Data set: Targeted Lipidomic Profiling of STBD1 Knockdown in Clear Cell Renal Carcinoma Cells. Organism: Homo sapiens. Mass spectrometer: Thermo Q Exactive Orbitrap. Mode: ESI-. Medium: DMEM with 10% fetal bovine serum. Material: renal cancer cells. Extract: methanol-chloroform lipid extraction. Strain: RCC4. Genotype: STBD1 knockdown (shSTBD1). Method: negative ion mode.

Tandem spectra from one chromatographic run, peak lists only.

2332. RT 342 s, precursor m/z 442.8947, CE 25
mz|Int. %
441.2811|31
237.2929|38
235.8362|36
103.0855|28
102.9550|100

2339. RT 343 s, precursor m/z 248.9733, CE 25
mz|Int. %
248.9732|100
112.9844|2

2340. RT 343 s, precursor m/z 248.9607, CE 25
mz|Int. %
112.9844|100

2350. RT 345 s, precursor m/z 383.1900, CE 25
mz|Int. %
383.1895|100
373.9251|13
198.7795|14
195.0527|13
116.9270|48

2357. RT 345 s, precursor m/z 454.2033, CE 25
mz|Int. %
438.5381|93
415.7986|100
235.1716|84
112.9847|95
110.0290|89
79.0702|97

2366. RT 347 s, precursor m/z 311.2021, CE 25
mz|Int. %
311.1983|65
288.7103|7
283.9497|7
174.9554|100
171.1325|6
149.0961|16
146.9597|8
97.1348|7

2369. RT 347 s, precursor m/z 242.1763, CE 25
mz|Int. %
242.1755|97
180.1317|12
174.9554|100
146.9603|34

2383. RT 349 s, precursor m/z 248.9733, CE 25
mz|Int. %
248.9731|100
112.9844|1

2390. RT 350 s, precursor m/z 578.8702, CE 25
mz|Int. %
112.0209|22
103.2038|21
102.9554|40
97.4802|100
94.9675|20

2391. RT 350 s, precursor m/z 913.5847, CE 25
mz|Int. %
913.5743|100
693.9432|28
673.7950|24
651.9523|23
595.9249|26
257.1546|24
163.0391|23
112.9843|19
102.1266|27

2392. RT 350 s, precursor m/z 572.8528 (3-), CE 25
mz|Int. %
1128.6869|29
580.4346|100
334.0933|24
263.1514|24
262.5330|25
142.5879|24
109.1504|27
106.4416|27
97.4783|47
81.0578|28

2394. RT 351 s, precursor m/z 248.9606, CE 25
mz|Int. %
112.9843|100

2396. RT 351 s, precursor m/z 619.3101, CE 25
mz|Int. %
483.5027|62
330.2226|54
231.2742|53
201.9416|63
197.0760|60
115.9189|100
78.9438|54

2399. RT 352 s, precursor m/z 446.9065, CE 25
mz|Int. %
368.2026|9
242.9426|42
209.5946|8
174.9554|100
107.7774|9
97.4774|25

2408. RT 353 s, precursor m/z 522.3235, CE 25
mz|Int. %
480.8145|56
288.3764|60
112.9840|50
97.4784|100
86.3737|46

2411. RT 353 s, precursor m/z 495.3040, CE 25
mz|Int. %
338.2854|34
245.3847|29
231.6093|32
216.0019|30
125.5867|35
97.4805|100
97.4739|57

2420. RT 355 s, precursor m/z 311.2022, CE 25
mz|Int. %
174.9553|100
149.0965|9
146.9603|8

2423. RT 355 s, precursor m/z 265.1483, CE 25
mz|Int. %
265.1476|100
237.1159|9
225.2173|9
199.4967|9
194.5604|10
166.6741|10
122.3468|9
97.4760|10
95.6575|9

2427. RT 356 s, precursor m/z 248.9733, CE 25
mz|Int. %
248.9732|100
112.9844|2

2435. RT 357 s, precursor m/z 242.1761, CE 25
mz|Int. %
242.1765|77
174.9553|100
146.9600|27
83.8648|10
78.8853|9

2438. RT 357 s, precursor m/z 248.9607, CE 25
mz|Int. %
112.9844|100

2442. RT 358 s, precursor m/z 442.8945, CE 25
mz|Int. %
394.6272|20
235.3262|21
139.5712|19
102.9555|100
97.4806|25

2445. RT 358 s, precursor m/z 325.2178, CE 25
mz|Int. %
325.2172|100
279.8546|11
237.9915|9
96.8561|9

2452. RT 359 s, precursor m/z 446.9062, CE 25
mz|Int. %
360.5486|13
242.9429|47
189.6286|11
174.9553|100
101.5538|11
97.4779|68
85.7036|11
79.1513|11

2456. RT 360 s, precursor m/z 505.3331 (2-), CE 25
mz|Int. %
875.7772|58
875.6084|64
570.1637|60
459.3253|100
427.0639|51
426.3193|66
375.4860|54
263.4526|56
247.7130|58
235.1685|60
193.8846|58
142.7317|54
121.3096|65
97.7447|61
97.4776|94
87.1231|50

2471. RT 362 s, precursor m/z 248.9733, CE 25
mz|Int. %
248.9731|100
112.9842|1

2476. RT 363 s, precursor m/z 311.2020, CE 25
mz|Int. %
311.1973|52
309.1851|5
242.9408|7
174.9553|100
149.0964|12
146.9603|10
130.8481|5
81.8680|5

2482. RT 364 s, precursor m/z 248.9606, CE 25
mz|Int. %
112.9844|100

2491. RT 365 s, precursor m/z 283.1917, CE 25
mz|Int. %
283.1919|100
214.7548|25

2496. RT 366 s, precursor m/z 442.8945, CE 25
mz|Int. %
347.1524|30
123.0643|26
103.1230|25
102.9551|100

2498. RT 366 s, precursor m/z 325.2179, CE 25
mz|Int. %
325.2169|100
228.8269|10
97.4791|12
76.2549|10

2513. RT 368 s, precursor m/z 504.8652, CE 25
mz|Int. %
327.7668|30
232.9152|50
174.9557|100
164.9266|81

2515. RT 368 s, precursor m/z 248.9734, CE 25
mz|Int. %
248.9732|100
112.9844|1

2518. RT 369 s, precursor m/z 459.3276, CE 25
mz|Int. %
459.3272|100
408.4070|5
357.1605|5
198.9920|5

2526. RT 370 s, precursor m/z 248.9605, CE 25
mz|Int. %
112.9844|100

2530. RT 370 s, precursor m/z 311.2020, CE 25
mz|Int. %
311.1991|69
232.9228|6
174.9554|100
149.0963|19
146.9604|14
141.8398|5
117.8419|5

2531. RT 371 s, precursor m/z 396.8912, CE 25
mz|Int. %
233.2883|30
209.8571|33
208.0652|30
192.9289|93
146.9227|100
122.9605|30
102.9329|33
86.0670|27

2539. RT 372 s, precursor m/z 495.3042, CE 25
mz|Int. %
475.4375|36
459.3253|100
319.3774|32
211.5306|34
97.4788|55

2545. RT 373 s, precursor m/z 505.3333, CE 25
mz|Int. %
459.3253|100
419.0120|43
164.9267|86
161.1543|37
132.9240|36

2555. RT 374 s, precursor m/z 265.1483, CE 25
mz|Int. %
265.1480|100
219.8457|15
194.9124|9
170.8301|8
84.9010|9

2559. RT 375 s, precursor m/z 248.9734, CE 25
mz|Int. %
248.9732|100
112.9844|2

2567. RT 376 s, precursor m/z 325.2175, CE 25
mz|Int. %
325.2170|100
210.3036|9
177.7845|9
131.0785|9
97.4784|23
87.4524|10
82.4226|10
82.2568|10

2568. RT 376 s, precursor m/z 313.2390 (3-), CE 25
mz|Int. %
580.1861|76
313.2380|100
244.8985|43
200.9792|17
176.9096|24
171.9017|22
108.4800|21
97.4794|24
75.0066|73

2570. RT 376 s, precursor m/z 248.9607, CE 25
mz|Int. %
112.9844|100

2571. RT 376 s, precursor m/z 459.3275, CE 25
mz|Int. %
459.3267|100
323.7631|7
254.9243|10
97.0958|7
87.0195|8

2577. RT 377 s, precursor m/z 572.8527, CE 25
mz|Int. %
299.8867|71
283.9439|68
275.9269|65
166.6193|87
162.2869|74
113.6573|70
97.4815|72
97.4759|100
87.7306|76

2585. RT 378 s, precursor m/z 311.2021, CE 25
mz|Int. %
311.1978|56
264.9319|6
174.9554|100
149.0964|11
146.9596|10

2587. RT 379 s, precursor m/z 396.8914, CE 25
mz|Int. %
192.9286|95
164.0125|28
146.9226|100
90.9318|32

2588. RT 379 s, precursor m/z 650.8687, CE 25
mz|Int. %
317.3814|25
310.9307|24
242.9430|100
174.9554|87
80.0306|21

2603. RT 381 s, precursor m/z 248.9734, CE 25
mz|Int. %
248.9732|100
112.9844|1

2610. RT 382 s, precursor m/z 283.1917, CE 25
mz|Int. %
283.1921|100
241.1315|23
190.9805|24
